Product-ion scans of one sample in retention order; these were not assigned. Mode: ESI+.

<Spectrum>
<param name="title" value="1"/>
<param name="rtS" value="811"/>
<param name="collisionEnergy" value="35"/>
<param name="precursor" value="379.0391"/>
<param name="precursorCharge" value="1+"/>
<mz>310.9966 309.9941</mz>
<intensity>100 29</intensity>
</Spectrum>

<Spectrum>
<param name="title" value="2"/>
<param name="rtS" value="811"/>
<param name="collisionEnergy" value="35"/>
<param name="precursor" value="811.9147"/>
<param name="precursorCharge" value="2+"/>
<mz>737.3431 680.6978 736.6501 788.8290 723.4566 738.0071 1166.4978 679.9461 666.7816 681.4156 794.1763 1165.5283 789.4536 1067.5293 802.5942 1223.5487 1222.6506 728.5351</mz>
<intensity>100 55 39 22 18 17 16 12 11 11 11 9 8 8 7 7 6 6</intensity>
</Spectrum>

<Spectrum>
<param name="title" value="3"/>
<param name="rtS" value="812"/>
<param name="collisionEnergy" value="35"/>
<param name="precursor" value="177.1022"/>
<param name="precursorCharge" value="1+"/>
<mz>160.1365</mz>
<intensity>100</intensity>
</Spectrum>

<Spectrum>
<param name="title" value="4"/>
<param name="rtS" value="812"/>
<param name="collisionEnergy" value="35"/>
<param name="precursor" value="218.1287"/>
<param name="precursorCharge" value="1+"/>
<mz>200.1402 212.0185 171.2064 172.1426 209.2137 176.8449 190.1758 187.9001 123.1169 165.0526 207.8147 189.1827 173.0174 186.1226 201.1574 166.2070 195.0256 178.1571</mz>
<intensity>100 98 60 53 48 33 22 18 17 15 13 13 12 11 11 11 11 9</intensity>
</Spectrum>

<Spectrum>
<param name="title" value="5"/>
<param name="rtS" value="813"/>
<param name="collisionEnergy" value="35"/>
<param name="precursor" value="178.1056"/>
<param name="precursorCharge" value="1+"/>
<mz>161.1309 160.2544</mz>
<intensity>100 4</intensity>
</Spectrum>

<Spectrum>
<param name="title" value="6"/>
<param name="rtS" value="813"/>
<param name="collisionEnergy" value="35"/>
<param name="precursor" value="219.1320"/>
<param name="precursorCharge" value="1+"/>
<mz>201.1401 209.9928 173.0026 203.2551 174.9784 187.0484 196.1641 191.1207 183.1672 163.1870 108.9046 140.8275 196.8504 158.9638 149.0920 155.0651 205.0215 135.0744</mz>
<intensity>100 89 59 37 31 30 30 27 24 18 15 14 10 9 9 8 7 6</intensity>
</Spectrum>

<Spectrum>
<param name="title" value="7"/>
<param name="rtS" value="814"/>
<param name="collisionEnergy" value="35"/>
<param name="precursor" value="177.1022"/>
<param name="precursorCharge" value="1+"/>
<mz>160.1108</mz>
<intensity>100</intensity>
</Spectrum>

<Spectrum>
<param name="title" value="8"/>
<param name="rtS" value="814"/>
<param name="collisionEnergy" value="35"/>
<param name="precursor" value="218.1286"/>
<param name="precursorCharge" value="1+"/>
<mz>200.0158 171.8608 194.8018 177.0178 188.1504 174.1192 182.0777 129.1724 209.1373 190.0042 178.2303 209.7540 191.1148 179.2007 159.0450 202.2229 165.0602 201.2222</mz>
<intensity>100 75 25 23 20 19 18 13 12 9 9 8 7 7 7 5 5 5</intensity>
</Spectrum>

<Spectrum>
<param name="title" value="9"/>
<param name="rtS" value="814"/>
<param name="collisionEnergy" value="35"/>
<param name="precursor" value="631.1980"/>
<mz>469.0812 307.1025 468.4783 613.3829 612.7632 450.8945</mz>
<intensity>100 38 12 5 4 4</intensity>
</Spectrum>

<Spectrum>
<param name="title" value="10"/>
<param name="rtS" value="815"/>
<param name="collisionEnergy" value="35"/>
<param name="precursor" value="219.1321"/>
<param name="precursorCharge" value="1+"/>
<mz>201.0421 191.0108 203.2034 173.0516 155.0687 174.1543 175.1027 187.2211 210.1513 177.1276 189.1752 193.2195 123.1402 183.1978 178.0442 164.9876 137.1077 111.0702</mz>
<intensity>100 50 39 37 26 23 21 21 21 16 15 10 10 10 10 8 8 6</intensity>
</Spectrum>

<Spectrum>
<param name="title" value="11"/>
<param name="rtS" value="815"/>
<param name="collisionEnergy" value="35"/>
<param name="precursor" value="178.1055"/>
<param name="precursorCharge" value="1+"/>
<mz>161.1403 160.3336</mz>
<intensity>100 7</intensity>
</Spectrum>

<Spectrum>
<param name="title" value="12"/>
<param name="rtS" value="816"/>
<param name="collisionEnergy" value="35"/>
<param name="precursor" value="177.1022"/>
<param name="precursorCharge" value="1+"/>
<mz>160.0871</mz>
<intensity>100</intensity>
</Spectrum>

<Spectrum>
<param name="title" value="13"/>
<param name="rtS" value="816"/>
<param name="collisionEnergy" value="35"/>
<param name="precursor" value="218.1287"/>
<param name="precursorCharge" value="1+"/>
<mz>200.1481 176.9967 209.0487 188.1862 211.8965 194.9759 190.1515 183.0853 179.1316 186.1770 173.8827 176.0905 201.1527 159.9183 182.2368 127.0631 196.8629 189.1252</mz>
<intensity>100 34 32 27 25 18 13 13 12 11 10 8 8 7 6 5 5 5</intensity>
</Spectrum>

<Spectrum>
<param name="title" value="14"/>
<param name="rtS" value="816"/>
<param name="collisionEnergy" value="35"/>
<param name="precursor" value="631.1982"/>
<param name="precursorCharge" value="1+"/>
<mz>469.0991 307.1950 349.0377</mz>
<intensity>100 30 4</intensity>
</Spectrum>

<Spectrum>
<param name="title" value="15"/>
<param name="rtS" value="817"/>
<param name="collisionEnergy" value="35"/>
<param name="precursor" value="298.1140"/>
<mz>152.0451 166.1560</mz>
<intensity>100 23</intensity>
</Spectrum>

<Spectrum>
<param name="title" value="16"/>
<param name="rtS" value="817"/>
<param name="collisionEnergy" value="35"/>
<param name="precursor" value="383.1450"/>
<mz>177.0533 160.1351 315.0409 313.9760 221.1552 220.1899</mz>
<intensity>100 73 30 14 8 5</intensity>
</Spectrum>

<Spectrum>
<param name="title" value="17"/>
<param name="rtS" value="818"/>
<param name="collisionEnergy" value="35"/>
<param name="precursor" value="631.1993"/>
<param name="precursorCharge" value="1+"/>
<mz>469.0065 307.1434 451.1262 349.0835</mz>
<intensity>100 35 4 4</intensity>
</Spectrum>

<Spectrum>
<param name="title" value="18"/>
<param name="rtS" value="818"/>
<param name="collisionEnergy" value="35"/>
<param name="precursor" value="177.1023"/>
<mz>160.0536</mz>
<intensity>100</intensity>
</Spectrum>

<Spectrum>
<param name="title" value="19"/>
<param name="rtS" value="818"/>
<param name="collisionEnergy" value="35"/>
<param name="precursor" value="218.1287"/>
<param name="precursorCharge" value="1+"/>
<mz>172.1315 200.1196 190.1327 201.2046 156.2012 187.9905 211.9092 173.9532 209.1012 209.8456</mz>
<intensity>100 64 14 7 7 6 4 4 3 3</intensity>
</Spectrum>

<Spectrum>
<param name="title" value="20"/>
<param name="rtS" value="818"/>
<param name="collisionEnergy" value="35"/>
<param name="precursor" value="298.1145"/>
<mz>152.0739 166.0639</mz>
<intensity>100 7</intensity>
</Spectrum>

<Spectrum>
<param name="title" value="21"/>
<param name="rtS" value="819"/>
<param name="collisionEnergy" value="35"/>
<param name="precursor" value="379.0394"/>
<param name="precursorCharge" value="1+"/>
<mz>310.9550 309.9755</mz>
<intensity>100 31</intensity>
</Spectrum>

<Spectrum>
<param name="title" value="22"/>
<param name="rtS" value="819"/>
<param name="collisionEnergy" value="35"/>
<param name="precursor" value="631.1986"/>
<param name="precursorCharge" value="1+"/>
<mz>469.0344 307.1190 425.1187 289.2077</mz>
<intensity>100 33 3 3</intensity>
</Spectrum>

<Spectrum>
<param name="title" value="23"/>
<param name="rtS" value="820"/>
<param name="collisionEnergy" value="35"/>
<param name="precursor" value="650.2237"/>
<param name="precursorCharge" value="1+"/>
<mz>308.0860 488.0429 470.1160</mz>
<intensity>100 38 5</intensity>
</Spectrum>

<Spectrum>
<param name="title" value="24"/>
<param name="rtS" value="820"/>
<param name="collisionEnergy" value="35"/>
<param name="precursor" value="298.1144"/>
<mz>152.0875 166.1922</mz>
<intensity>100 8</intensity>
</Spectrum>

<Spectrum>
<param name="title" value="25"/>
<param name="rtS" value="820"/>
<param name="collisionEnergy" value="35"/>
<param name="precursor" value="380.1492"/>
<mz>311.9639 251.0982 234.0675 305.1774</mz>
<intensity>100 40 22 4</intensity>
</Spectrum>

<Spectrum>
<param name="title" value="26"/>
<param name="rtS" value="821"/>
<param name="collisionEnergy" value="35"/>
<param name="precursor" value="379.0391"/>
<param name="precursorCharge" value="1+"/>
<mz>310.9960 309.9779</mz>
<intensity>100 33</intensity>
</Spectrum>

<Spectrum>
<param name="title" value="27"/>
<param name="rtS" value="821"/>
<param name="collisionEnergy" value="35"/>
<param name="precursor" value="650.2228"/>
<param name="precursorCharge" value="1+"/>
<mz>308.0984 488.0021 469.9944 233.1211</mz>
<intensity>100 41 5 4</intensity>
</Spectrum>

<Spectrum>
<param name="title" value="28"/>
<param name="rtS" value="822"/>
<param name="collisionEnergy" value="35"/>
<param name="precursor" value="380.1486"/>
<mz>311.9362 251.1282 234.0693 305.2103</mz>
<intensity>100 55 28 5</intensity>
</Spectrum>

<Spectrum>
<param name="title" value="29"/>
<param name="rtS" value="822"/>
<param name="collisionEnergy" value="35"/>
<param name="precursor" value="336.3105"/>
<mz>249.0633 318.1494 173.1591 327.3001</mz>
<intensity>100 17 8 4</intensity>
</Spectrum>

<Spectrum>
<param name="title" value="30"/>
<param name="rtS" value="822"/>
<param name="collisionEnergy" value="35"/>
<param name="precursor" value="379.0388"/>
<mz>310.9603 310.0361</mz>
<intensity>100 39</intensity>
</Spectrum>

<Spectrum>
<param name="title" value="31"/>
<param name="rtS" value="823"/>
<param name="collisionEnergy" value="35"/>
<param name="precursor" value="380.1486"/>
<mz>311.9587 251.0771 234.0787 305.1911</mz>
<intensity>100 81 44 7</intensity>
</Spectrum>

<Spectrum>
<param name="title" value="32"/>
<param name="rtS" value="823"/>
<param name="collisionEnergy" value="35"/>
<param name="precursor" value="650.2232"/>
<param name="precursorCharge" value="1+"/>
<mz>308.1319 488.0246 470.0526</mz>
<intensity>100 44 4</intensity>
</Spectrum>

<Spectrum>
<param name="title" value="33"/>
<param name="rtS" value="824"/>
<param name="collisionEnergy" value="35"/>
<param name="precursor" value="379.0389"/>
<mz>311.0014 310.0023</mz>
<intensity>100 32</intensity>
</Spectrum>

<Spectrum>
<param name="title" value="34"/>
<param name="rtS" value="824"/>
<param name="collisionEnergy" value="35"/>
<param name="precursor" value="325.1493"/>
<mz>269.1464 268.1540 288.7554 307.0991 316.0933 271.1055 253.0588 204.1487 162.9269 282.1684 212.1465</mz>
<intensity>100 37 19 11 6 5 4 4 4 4 3</intensity>
</Spectrum>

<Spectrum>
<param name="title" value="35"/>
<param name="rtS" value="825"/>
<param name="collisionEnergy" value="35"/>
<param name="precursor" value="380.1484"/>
<mz>311.8958 251.0626 234.1226 305.1783</mz>
<intensity>100 55 29 5</intensity>
</Spectrum>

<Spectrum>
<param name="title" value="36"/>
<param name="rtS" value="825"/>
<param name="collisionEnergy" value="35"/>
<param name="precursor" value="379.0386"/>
<mz>310.9631 309.9600</mz>
<intensity>100 32</intensity>
</Spectrum>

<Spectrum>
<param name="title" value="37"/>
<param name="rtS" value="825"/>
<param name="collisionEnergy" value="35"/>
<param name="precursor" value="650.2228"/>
<mz>308.1218 487.9619 470.2004</mz>
<intensity>100 40 4</intensity>
</Spectrum>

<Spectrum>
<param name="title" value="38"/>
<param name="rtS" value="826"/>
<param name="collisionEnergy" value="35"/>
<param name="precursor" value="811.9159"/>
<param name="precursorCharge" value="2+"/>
<mz>737.4678 736.7485 680.9773 680.2491 789.0219 794.2207 1166.5366 666.6048 1165.5513 723.5208 1067.5559 1164.4767 1223.6262 728.6819 1066.5510 722.9081 738.4202 1222.6476</mz>
<intensity>100 44 43 27 23 15 14 14 12 11 8 7 6 6 5 5 4 4</intensity>
</Spectrum>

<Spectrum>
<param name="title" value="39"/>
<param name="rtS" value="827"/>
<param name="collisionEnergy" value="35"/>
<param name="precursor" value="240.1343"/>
<mz>156.1254 222.1107 194.1263 110.0801 138.0203</mz>
<intensity>100 77 32 32 3</intensity>
</Spectrum>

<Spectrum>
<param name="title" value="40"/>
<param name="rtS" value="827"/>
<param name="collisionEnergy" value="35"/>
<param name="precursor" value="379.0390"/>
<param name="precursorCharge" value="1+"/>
<mz>310.9691 309.9951</mz>
<intensity>100 30</intensity>
</Spectrum>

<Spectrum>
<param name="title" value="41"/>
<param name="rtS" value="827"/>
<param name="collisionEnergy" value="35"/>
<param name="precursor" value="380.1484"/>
<mz>311.8848 251.0716 234.0891</mz>
<intensity>100 17 10</intensity>
</Spectrum>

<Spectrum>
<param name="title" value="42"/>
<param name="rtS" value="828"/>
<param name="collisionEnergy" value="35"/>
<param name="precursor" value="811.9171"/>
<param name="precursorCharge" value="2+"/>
<mz>737.1282 680.9138 788.7956 680.1790 737.9174 1166.4681 723.1693 666.5560 1165.5074 794.1354 789.5790 728.4599 723.9678 1067.4491 1223.5090 802.5682 1164.4404 1066.4402</mz>
<intensity>100 33 18 18 16 13 12 11 11 10 6 6 5 5 5 5 4 4</intensity>
</Spectrum>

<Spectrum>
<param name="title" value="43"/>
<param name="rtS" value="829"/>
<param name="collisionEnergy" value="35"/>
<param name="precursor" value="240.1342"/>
<mz>156.0643 222.0614 194.1624 138.1048</mz>
<intensity>100 71 33 3</intensity>
</Spectrum>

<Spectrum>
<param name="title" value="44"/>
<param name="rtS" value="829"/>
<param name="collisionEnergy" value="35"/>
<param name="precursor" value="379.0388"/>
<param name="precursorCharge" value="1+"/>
<mz>310.9706 310.0018</mz>
<intensity>100 32</intensity>
</Spectrum>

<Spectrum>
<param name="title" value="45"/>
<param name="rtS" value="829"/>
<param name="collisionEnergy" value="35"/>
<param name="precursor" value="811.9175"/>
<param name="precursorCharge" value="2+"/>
<mz>737.4352 680.9708 736.7068 788.8446 680.1791 723.2228 1166.5125 794.0722 666.9852 1165.5312 1223.4744 728.6238 1164.5519 666.0869 1066.4749 1067.5366 1222.4729 802.6513</mz>
<intensity>100 43 34 21 20 16 15 13 10 10 7 6 6 6 5 5 5 4</intensity>
</Spectrum>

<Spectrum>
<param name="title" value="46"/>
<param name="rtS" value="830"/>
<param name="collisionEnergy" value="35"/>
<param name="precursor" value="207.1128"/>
<mz>151.0654 133.1106 189.1335 178.9639 198.1124</mz>
<intensity>100 52 10 5 4</intensity>
</Spectrum>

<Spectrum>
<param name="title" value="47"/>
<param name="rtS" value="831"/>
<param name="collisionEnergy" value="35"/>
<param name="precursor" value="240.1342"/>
<mz>156.1474 222.1121 194.1292 138.0524</mz>
<intensity>100 77 33 4</intensity>
</Spectrum>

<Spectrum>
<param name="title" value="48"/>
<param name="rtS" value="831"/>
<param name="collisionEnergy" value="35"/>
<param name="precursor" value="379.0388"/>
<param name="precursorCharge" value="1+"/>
<mz>310.9785 310.0468</mz>
<intensity>100 37</intensity>
</Spectrum>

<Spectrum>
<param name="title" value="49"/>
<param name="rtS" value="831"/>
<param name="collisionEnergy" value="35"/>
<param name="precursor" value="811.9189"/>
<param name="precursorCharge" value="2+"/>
<mz>737.2112 680.7633 737.8988 788.9661 1166.4641 736.4487 723.2131 794.0937 680.0551 681.4376 1165.5092 666.6219 1223.4961 728.9892 1164.4701 1067.4385 728.1569 724.0328</mz>
<intensity>100 50 32 25 14 14 13 13 13 12 11 9 7 6 5 5 5 4</intensity>
</Spectrum>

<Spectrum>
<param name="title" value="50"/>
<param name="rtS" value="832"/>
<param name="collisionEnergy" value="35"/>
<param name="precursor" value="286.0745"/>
<mz>122.0698 165.1651 267.9781</mz>
<intensity>100 17 6</intensity>
</Spectrum>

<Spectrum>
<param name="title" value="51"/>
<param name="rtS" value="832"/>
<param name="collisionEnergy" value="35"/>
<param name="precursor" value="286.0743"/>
<mz>122.1227 165.0972 268.0404</mz>
<intensity>100 17 5</intensity>
</Spectrum>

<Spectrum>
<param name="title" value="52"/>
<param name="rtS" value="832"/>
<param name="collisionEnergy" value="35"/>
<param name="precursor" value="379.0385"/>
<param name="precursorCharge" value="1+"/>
<mz>310.9503 309.9891</mz>
<intensity>100 28</intensity>
</Spectrum>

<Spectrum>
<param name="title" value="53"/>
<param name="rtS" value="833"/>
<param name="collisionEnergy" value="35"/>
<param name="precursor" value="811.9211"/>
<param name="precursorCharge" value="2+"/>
<mz>737.1634 680.9279 680.2188 789.0243 737.9354 1166.4758 794.2257 1165.5443 723.3529 1164.6376 666.8804 1223.5585 1066.5208 666.0967 1067.3862 1222.5483 728.6108 1167.5103</mz>
<intensity>100 40 25 22 19 16 12 11 9 9 8 8 6 6 5 5 5 4</intensity>
</Spectrum>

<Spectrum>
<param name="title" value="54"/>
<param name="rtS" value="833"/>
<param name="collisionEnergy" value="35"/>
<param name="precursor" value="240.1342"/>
<mz>156.1209 222.1925 194.0910 110.0884</mz>
<intensity>100 78 37 32</intensity>
</Spectrum>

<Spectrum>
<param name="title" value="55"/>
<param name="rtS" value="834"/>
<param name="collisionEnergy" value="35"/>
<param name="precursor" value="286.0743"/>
<mz>122.0140 165.0829</mz>
<intensity>100 17</intensity>
</Spectrum>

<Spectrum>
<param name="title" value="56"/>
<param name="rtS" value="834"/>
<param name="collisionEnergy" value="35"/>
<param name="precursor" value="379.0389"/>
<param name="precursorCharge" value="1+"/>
<mz>310.9935 310.0129</mz>
<intensity>100 30</intensity>
</Spectrum>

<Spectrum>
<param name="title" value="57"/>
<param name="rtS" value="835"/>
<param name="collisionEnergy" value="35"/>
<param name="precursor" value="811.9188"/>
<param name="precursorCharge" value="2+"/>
<mz>737.4681 680.9640 736.6996 680.1400 788.8458 1166.4901 666.6383 723.4913 794.5375 1165.5012 1223.5748 1164.4224 1066.5718 722.8024 789.6038 793.7540 802.5615 728.2127</mz>
<intensity>100 39 24 18 17 14 12 10 10 9 7 5 5 4 4 4 4 4</intensity>
</Spectrum>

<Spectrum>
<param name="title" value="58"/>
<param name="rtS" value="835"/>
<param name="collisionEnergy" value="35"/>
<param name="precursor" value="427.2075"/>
<mz>265.1667 177.1183 248.1497 410.3078 145.1013</mz>
<intensity>100 55 30 10 8</intensity>
</Spectrum>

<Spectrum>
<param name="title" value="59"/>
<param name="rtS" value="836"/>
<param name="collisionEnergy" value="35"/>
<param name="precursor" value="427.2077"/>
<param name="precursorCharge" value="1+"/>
<mz>265.1589 177.0665 248.1348 410.1272 145.1321</mz>
<intensity>100 57 28 12 7</intensity>
</Spectrum>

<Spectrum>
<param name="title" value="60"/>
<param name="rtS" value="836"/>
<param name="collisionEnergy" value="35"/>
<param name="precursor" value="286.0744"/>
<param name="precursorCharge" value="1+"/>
<mz>122.0238 165.0605</mz>
<intensity>100 18</intensity>
</Spectrum>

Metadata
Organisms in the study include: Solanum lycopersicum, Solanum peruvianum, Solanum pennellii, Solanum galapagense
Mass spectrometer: LTQ-FT (Thermo Fisher Scientific)
Run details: organism: Solanum galapagense; tissue: fruit; cultivar: LA1408
Project: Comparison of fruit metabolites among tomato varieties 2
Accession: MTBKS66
